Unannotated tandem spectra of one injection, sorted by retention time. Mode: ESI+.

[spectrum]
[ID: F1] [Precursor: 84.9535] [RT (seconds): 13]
# Mass	Abundance
84.953	999
81.024	25

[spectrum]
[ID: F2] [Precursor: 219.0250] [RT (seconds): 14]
# Mass	Abundance
219.025	999
209.047	124
204.988	9
203.164	9
201.041	10
201.002	14
200.043	246
199.033	7
195.011	7
191.037	81
186.017	7
184.779	11
177.956	7
164.024	10
161.029	11
159.004	13
147.009	12
146.023	8
131.051	9
130.049	9
98.968	10
84.077	7

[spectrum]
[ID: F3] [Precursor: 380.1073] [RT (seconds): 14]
# Mass	Abundance
291.077	23
290.075	311
209.047	113
203.050	999
201.045	44
200.042	892
191.036	85
155.025	35

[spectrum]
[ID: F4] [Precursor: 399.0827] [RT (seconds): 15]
# Mass	Abundance
397.122	36
309.081	42
291.049	51
281.077	47
263.060	84
258.074	47
256.042	48
237.057	47
228.026	51
222.064	43
221.071	63
220.065	168
220.040	60
219.074	36
219.025	999
218.107	38
217.065	169
205.063	35
203.049	221
200.040	77
177.022	63
170.998	41

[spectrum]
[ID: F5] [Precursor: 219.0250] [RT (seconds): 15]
# Mass	Abundance
219.027	999
209.046	318
202.071	71
200.043	299
191.767	61
191.036	132
189.004	74
186.117	67
186.070	61
185.068	76
174.112	175
155.085	88
155.028	126
152.020	61
142.042	74
140.021	88
130.046	76
126.020	65
102.053	92
88.033	63
86.091	88
84.945	63

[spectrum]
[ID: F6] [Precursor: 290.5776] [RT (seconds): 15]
# Mass	Abundance
209.048	107
201.048	52
200.042	999
191.037	192
182.028	21
170.993	23
170.031	37
164.031	36
161.025	46
155.025	84
146.020	29
130.050	23
127.034	33

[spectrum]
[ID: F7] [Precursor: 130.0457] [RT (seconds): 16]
# Mass	Abundance
130.045	999
127.035	20
121.027	20
119.020	14
112.078	58
91.034	17
87.040	17
86.987	15
85.016	17
84.081	21
84.070	23
84.038	460

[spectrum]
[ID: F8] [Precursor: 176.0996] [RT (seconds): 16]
# Mass	Abundance
176.097	338
164.056	25
163.022	37
160.115	27
160.094	31
159.073	999
158.088	36
156.006	25
148.957	23
140.065	31
140.046	24
130.079	34
119.017	22
116.067	47
115.082	58
113.068	69
112.073	36
108.009	20
102.049	34
98.053	21
87.042	38

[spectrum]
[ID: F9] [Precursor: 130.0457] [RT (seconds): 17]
# Mass	Abundance
130.045	999
128.018	13
112.081	36
84.037	399

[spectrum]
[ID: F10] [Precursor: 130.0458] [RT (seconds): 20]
# Mass	Abundance
130.046	999
84.038	445

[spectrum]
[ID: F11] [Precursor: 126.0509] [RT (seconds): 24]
# Mass	Abundance
126.051	999
97.024	69
84.951	133
81.025	62

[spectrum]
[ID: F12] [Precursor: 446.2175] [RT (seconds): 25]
# Mass	Abundance
444.243	60
373.080	61
369.019	41
365.031	60
337.095	44
332.866	39
304.063	39
298.965	43
297.205	58
294.062	41
233.079	75
217.015	44
215.014	60
199.029	44
196.042	49
167.064	58
165.977	54
152.053	39
149.056	104
133.094	88
132.098	999
86.090	335

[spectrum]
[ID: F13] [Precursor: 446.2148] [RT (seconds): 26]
# Mass	Abundance
427.107	49
384.981	62
383.116	52
370.183	54
365.019	62
347.100	62
330.024	64
316.061	54
313.049	49
298.100	74
293.049	59
268.877	54
265.060	98
234.079	64
233.006	69
227.105	66
177.166	47
152.052	116
149.054	155
133.099	103
132.098	999
86.088	59

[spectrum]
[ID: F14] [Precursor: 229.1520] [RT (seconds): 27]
# Mass	Abundance
229.155	999
211.051	63
210.936	69
205.004	58
203.047	79
195.027	95
190.953	47
184.139	45
184.054	163
181.949	47
181.088	47
171.077	53
170.115	63
169.030	66
150.071	74
149.050	95
137.138	79
105.028	53
102.959	63
87.035	92

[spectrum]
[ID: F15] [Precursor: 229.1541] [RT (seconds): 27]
# Mass	Abundance
229.153	999
227.094	67
211.128	57
210.078	52
206.888	47
205.926	62
186.956	65
184.056	277
166.079	49
166.050	54
161.043	54
161.008	52
159.964	67
151.062	70
150.060	62
149.052	93
143.064	52
139.027	70
128.939	106

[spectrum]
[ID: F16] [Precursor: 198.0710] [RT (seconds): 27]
# Mass	Abundance
198.073	999
180.104	86
179.069	134
176.022	89
174.954	76
174.058	110
172.072	96
154.044	127
137.055	350
112.072	62
98.979	62

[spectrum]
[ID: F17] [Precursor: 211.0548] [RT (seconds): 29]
# Mass	Abundance
200.924	42
189.001	66
188.921	98
186.997	58
185.007	37
182.060	42
175.141	91
168.045	56
167.070	46
153.011	44
151.190	44
151.093	35
151.060	44
150.059	123
149.056	999
149.024	37
146.102	89
137.064	56
126.045	50
123.034	42
106.022	33
105.029	233

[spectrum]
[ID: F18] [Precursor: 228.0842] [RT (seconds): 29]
# Mass	Abundance
228.087	999
218.076	175
195.078	517
189.006	182
184.060	566
181.949	161
177.081	154
177.057	433
173.047	189
170.079	154
169.043	154
167.066	482
166.085	335
166.046	384
149.057	755
137.055	238
129.062	196
127.109	147
127.073	147
105.026	203
99.039	140
86.030	272

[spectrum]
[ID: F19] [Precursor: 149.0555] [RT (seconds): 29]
# Mass	Abundance
149.055	999
130.036	33
120.073	26
105.029	119

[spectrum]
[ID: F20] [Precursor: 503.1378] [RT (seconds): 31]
# Mass	Abundance
503.139	999
441.029	36
414.981	46
387.922	47
362.020	34
345.042	34
343.037	38
341.120	56
341.085	334
340.091	39
309.001	72
289.963	39
287.011	56
275.047	36
271.052	39
265.099	36
241.106	36
227.084	38
203.074	44
161.012	34
142.114	57
88.080	33

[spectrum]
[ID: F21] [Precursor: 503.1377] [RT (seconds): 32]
# Mass	Abundance
503.139	999
422.860	27
390.109	26
384.987	39
372.081	27
361.021	26
342.087	63
341.083	310
333.982	36
325.206	35
325.109	25
321.090	39
315.973	28
315.140	25
311.045	27
303.776	29
297.040	36
289.059	26
271.062	30
263.059	31
240.949	25
177.013	29

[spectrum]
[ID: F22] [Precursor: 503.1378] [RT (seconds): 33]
# Mass	Abundance
503.135	999
488.193	20
445.235	25
426.911	17
399.130	28
388.204	20
384.953	20
364.003	25
358.197	29
351.099	22
341.082	157
340.996	17
338.084	21
332.985	25
301.025	19
265.133	18
262.900	19
261.112	24
252.955	19
249.950	20
190.109	19
177.011	18

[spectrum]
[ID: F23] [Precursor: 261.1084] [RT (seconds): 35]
# Mass	Abundance
261.109	999
243.066	85
238.042	85
237.024	75
237.003	59
233.037	68
221.062	59
218.111	72
214.990	78
213.041	52
209.146	81
200.040	94
191.023	120
149.050	78
145.041	55
136.943	88
135.085	65
98.978	72

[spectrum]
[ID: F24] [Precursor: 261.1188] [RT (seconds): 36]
# Mass	Abundance
254.937	581
241.019	395
238.027	697
237.938	581
237.026	442
231.977	511
219.019	511
218.962	511
213.002	534
209.173	999
196.012	488
189.982	372
156.098	604
142.998	581
136.914	534
118.033	558

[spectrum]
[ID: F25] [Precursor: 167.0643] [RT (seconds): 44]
# Mass	Abundance
167.066	999
163.024	83
162.003	60
152.035	93
147.051	112
145.020	66
143.992	66
140.067	63
120.078	96
105.029	73
102.967	73
88.018	86
84.953	149

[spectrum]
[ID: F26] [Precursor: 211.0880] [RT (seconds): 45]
# Mass	Abundance
211.089	95
193.080	41
192.019	48
191.056	39
181.087	37
173.016	50
167.067	83
154.082	44
150.056	180
149.057	999
139.033	46
128.960	39
124.038	41
123.038	41
108.044	77
106.978	41
106.029	44
105.029	346
85.096	70

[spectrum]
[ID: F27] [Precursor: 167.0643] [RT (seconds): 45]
# Mass	Abundance
167.066	999
165.162	34
163.024	90
163.003	39
162.001	45
154.941	37
153.001	36
149.087	69
143.997	138
142.961	39
125.982	109
121.076	37
120.079	58
114.022	41
109.025	45
105.025	47
85.020	51
84.954	79

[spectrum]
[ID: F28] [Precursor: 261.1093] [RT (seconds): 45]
# Mass	Abundance
261.110	999
259.020	49
254.923	46
217.951	56
213.967	122
209.067	68
151.072	85
149.008	63
116.982	83
115.069	58

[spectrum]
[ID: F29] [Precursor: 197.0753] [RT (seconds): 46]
# Mass	Abundance
197.074	999
192.979	96
187.061	71
172.951	160
154.925	55
151.026	80
139.048	71
136.915	49
113.937	136
109.061	68
75.014	105

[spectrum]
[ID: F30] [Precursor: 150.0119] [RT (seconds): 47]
# Mass	Abundance
150.010	990
122.016	349
117.960	262
107.045	233
105.027	999

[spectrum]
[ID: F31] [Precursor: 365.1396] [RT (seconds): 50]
# Mass	Abundance
365.136	999
363.274	33
349.291	33
341.876	28
326.033	41
325.862	48
323.868	36
319.101	45
314.012	45
289.028	52
252.014	34
238.080	46
233.076	110
205.981	28
204.156	53
175.126	46

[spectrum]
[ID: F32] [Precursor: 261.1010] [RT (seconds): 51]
# Mass	Abundance
243.131	585
222.960	999
205.925	609
203.076	609
191.129	536
173.022	390
159.069	463
157.077	414
153.068	634
152.154	756
147.100	512
105.031	658

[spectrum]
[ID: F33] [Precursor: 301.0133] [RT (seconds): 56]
# Mass	Abundance
282.041	74
279.158	45
277.013	45
269.031	63
261.013	61
245.019	61
239.086	119
223.050	198
222.056	65
221.058	999
204.034	61
188.088	56
187.096	56
187.015	76
186.088	317
185.083	92
179.994	49
170.100	63
163.067	70
158.902	81
157.085	65
154.080	63

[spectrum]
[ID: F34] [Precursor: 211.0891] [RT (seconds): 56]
# Mass	Abundance
205.036	42
195.106	35
169.016	39
151.106	57
150.053	51
149.056	999
149.010	39
133.084	41
113.056	46
105.028	237
89.040	28

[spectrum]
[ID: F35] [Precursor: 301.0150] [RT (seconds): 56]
# Mass	Abundance
301.011	99
299.190	33
286.941	28
239.127	50
225.058	53
223.055	172
222.060	155
221.057	999
219.047	52
209.066	44
205.944	28
205.019	28
204.026	53
187.094	28
186.086	314
185.076	36
181.118	29
181.036	42
169.046	26
164.076	33
145.084	46
108.061	29

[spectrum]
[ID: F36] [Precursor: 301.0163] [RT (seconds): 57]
# Mass	Abundance
301.012	147
283.201	31
259.056	31
256.105	36
255.058	31
251.867	33
239.086	44
223.053	197
222.058	97
221.059	999
219.040	65
214.991	34
205.018	38
204.031	57
187.093	38
186.089	305
185.080	39
170.056	28
169.061	28
163.078	51
98.968	30
94.060	35

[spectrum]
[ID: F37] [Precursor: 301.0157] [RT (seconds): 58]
# Mass	Abundance
301.014	117
299.166	26
289.094	22
253.004	22
223.056	83
222.061	109
221.057	999
210.858	26
207.066	24
204.032	45
194.050	22
187.083	48
187.008	24
186.086	191
185.079	29
163.071	24
158.084	24
157.074	29
131.002	24
121.096	23
107.060	31

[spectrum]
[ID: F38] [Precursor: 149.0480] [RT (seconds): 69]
# Mass	Abundance
131.981	284
130.048	536
105.028	999

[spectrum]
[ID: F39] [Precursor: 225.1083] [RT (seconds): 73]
# Mass	Abundance
225.108	999
209.149	54
207.202	83
207.093	71
206.077	488
202.970	77
201.993	104
200.979	59
190.965	74
179.088	56
172.929	89
155.069	80
118.917	119

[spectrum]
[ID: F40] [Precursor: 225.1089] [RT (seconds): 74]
# Mass	Abundance
225.112	999
222.051	79
217.854	58
206.077	126
203.939	66
202.949	82
184.961	95
182.190	60
180.070	76
168.034	53
154.032	95
152.123	55
146.080	53
141.958	97
139.115	60
127.096	42
119.081	47
105.063	60

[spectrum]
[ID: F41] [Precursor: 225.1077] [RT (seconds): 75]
# Mass	Abundance
225.110	999
213.970	87
208.143	91
206.073	91
203.023	74
198.162	71
188.074	91
183.023	78
159.971	107
158.039	84
155.979	71
150.059	52
136.922	65
127.108	107
109.093	52
98.981	74

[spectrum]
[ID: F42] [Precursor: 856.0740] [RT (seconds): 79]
# Mass	Abundance
826.932	58
701.459	66
669.910	61
666.856	58
666.718	80
656.890	66
644.008	484
641.812	58
592.737	61
586.652	61
585.884	83
559.771	64
407.787	69
365.137	61
337.099	66
323.932	75
292.931	72
239.092	122
235.056	564
234.078	191
233.077	999
205.096	80

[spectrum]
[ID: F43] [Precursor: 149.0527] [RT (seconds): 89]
# Mass	Abundance
149.055	999
130.960	47
130.050	53
121.000	55
113.947	45
105.027	139

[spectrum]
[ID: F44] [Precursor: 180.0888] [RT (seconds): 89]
# Mass	Abundance
180.087	999
171.083	825
171.037	66
167.063	86
166.823	74
162.083	71
161.051	64
153.068	49
151.026	74
143.110	52
125.093	59
116.952	47
99.038	74

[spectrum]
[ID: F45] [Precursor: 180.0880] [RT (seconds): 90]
# Mass	Abundance
180.089	881
171.084	999
162.078	143
160.064	64
150.971	48
148.958	73
143.031	64
139.979	48
128.943	45
125.088	98

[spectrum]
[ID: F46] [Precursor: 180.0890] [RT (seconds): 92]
# Mass	Abundance
180.088	999
176.981	50
173.080	73
171.080	539
162.082	183
158.072	71
157.985	97
157.969	60
157.952	55
148.061	110
144.056	125
143.099	58
125.089	63
120.051	60
105.027	55
93.062	52
85.046	47

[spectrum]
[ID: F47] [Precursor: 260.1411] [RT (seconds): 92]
# Mass	Abundance
243.033	548
236.984	256
231.004	268
217.046	231
207.135	280
200.986	280
200.059	280
190.951	244
180.086	999
177.979	305
172.962	231
171.083	682
158.976	390
144.061	402
132.116	378
132.076	231
86.097	512

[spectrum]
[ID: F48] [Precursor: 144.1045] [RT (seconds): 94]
# Mass	Abundance
144.107	427
131.000	38
129.045	64
127.102	33
126.100	33
125.093	999
125.055	36
125.041	29
107.080	198
99.039	33
85.058	190
83.080	62
83.043	67

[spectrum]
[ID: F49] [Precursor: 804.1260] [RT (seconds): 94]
# Mass	Abundance
793.190	37
698.647	37
675.112	26
658.781	34
648.700	28
645.004	44
644.008	107
626.148	28
604.957	34
588.906	25
517.443	37
500.946	28
491.123	29
482.961	25
476.782	44
452.895	37
420.968	31
334.822	29
237.068	25
185.105	70
184.108	110
183.097	999

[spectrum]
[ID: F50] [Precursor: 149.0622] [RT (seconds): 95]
# Mass	Abundance
132.098	999
132.000	680
121.026	919
105.030	799

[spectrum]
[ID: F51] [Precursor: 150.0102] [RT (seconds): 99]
# Mass	Abundance
150.011	999
139.976	228
132.000	326
109.996	208
106.021	198
105.029	574
105.009	178
77.030	267

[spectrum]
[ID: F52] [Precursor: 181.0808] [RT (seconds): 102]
# Mass	Abundance
181.080	999
177.979	57
177.953	49
175.982	54
174.986	86
158.968	57
154.973	86
150.048	88
141.953	257
139.962	78
124.048	62
111.954	44
105.028	67
99.942	62
93.068	86
88.944	49

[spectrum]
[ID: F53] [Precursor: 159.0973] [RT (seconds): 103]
# Mass	Abundance
159.098	120
154.964	46
148.975	58
146.958	49
142.089	69
141.088	999
134.980	49
132.964	42
128.948	44
124.995	49
123.939	62
123.076	69
106.986	60
99.074	39
99.040	49
98.061	49
97.061	280

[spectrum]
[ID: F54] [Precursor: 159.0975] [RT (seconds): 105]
# Mass	Abundance
148.975	44
146.959	60
142.090	211
141.087	999
135.941	49
134.973	73
133.029	81
124.995	55
123.072	65
116.974	70
116.077	52
113.084	65
107.009	49
106.989	55
97.060	258
95.083	75
95.073	47
81.058	62

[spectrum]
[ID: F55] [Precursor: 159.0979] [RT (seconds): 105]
# Mass	Abundance
156.042	34
152.992	31
146.953	81
142.908	28
141.088	999
135.940	83
135.048	35
128.943	37
124.998	218
124.074	35
123.076	37
117.958	31
114.084	40
113.084	37
107.939	28
106.986	133
105.029	38
98.979	44
97.059	232
95.081	67
90.932	31
81.064	40

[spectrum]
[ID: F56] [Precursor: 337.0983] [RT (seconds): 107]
# Mass	Abundance
335.289	52
335.225	82
321.158	103
313.033	61
305.075	79
277.101	61
265.130	64
261.061	64
250.065	118
244.999	49
236.060	76
221.126	49
215.052	49
181.082	999
181.039	76
179.065	79
121.092	82

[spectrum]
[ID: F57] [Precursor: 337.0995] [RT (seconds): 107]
# Mass	Abundance
335.173	40
313.207	56
304.864	46
295.036	38
294.883	40
291.158	67
251.161	40
243.997	50
243.053	36
210.905	46
209.032	60
206.091	48
199.089	42
199.012	54
181.222	44
181.082	999
141.086	69
105.029	50

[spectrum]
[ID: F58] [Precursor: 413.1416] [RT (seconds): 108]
# Mass	Abundance
413.141	999
411.307	49
411.126	59
369.032	69
362.055	53
361.032	51
359.253	47
355.021	40
352.977	49
344.988	69
335.078	63
285.070	36
283.023	32
256.048	47
255.119	71
253.105	111
246.978	61
234.077	40
225.110	140
151.034	71
149.053	49
120.073	89

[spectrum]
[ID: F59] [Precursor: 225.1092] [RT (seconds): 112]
# Mass	Abundance
225.108	999
221.036	67
220.055	88
207.135	82
203.059	64
201.038	91
190.957	91
185.974	82
167.068	56
154.951	53
151.062	79
141.936	88
106.032	105
99.035	82

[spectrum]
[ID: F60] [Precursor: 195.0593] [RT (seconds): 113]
# Mass	Abundance
195.061	999
183.054	86
171.049	94
157.051	108
155.894	58
154.943	72
151.071	53
146.089	80
135.039	97
89.054	66

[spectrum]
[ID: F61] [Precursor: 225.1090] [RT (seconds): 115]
# Mass	Abundance
225.110	999
218.969	58
213.967	50
193.050	55
186.930	65
184.966	58
178.999	60
168.035	102
164.066	47
160.990	89
153.086	58
148.972	50
147.105	78
127.073	63

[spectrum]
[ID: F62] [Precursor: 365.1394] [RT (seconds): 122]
# Mass	Abundance
363.208	999
363.176	934
348.157	565
347.067	478
341.105	521
335.858	456
316.110	912
313.133	521
306.095	543
300.966	500
293.058	434
285.081	630
281.063	456
266.897	478
248.232	716
217.067	434
210.889	478
206.086	695
189.057	608
172.962	673
167.060	825
139.032	434

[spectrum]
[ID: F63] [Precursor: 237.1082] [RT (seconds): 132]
# Mass	Abundance
237.109	999
225.066	71
217.982	62
214.930	80
212.967	106
211.134	68
204.056	68
196.921	53
194.959	56
178.999	74
177.103	68
177.002	80
169.013	89
164.071	68
163.074	83
159.045	92
152.971	89
147.048	71
146.995	89
133.080	59
123.078	53
121.060	77

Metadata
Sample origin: Homo sapiens
Instrument: maXis
Clinical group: healthy
Material: skin
Project: DrugMetabolism
Keywords: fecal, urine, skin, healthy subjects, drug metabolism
